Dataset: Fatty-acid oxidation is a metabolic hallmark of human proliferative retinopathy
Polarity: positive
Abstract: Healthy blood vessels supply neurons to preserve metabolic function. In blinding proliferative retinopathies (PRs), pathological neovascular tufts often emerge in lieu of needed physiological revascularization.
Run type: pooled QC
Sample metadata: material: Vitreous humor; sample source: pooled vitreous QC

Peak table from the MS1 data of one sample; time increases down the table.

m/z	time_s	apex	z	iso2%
270.065	556	2.6e5	-	-
259.071	556	2.4e5	-	-
281.053	556	2.0e5	-	-
425.132	556	1.1e5	-	-
214.084	556	9.8e4	-	-
176.116	557	1.2e6	1	-
146.980	557	9.0e5	-	-
158.092	557	8.5e5	1	-
130.097	557	6.2e5	1	-
371.212	557	5.7e5	1	-
403.150	557	3.0e5	1	32
229.038	557	2.5e5	-	-
157.108	557	1.9e5	-	-
175.382	557	1.8e5	-	-
70.065	557	1.7e5	-	-
254.092	557	1.1e5	-	-
174.857	557	1.0e5	-	-
387.177	557	1.0e5	-	-
393.194	557	1.0e5	-	-
219.083	557	5.3e5	1	-
179.090	557	2.7e5	-	-
276.101	557	1.3e5	-	-
235.057	557	1.1e5	-	-
141.000	558	8.4e5	-	-
217.154	558	3.7e5	1	-
70.065	560	1.8e5	-	-
214.084	560	1.1e5	-	-
141.000	560	7.6e5	-	-
133.097	560	6.8e5	-	-
132.102	560	5.6e5	1	-
157.170	560	1.5e5	-	-
288.922	560	9.9e4	-	-
332.229	561	1.2e5	1	-
318.213	561	1.4e6	1	-
112.087	562	1.6e5	-	-
133.097	563	1.5e6	1	-
309.178	563	1.3e6	1	-
84.960	563	9.1e5	-	-
145.099	563	4.6e5	1	-
70.065	563	3.1e5	-	-
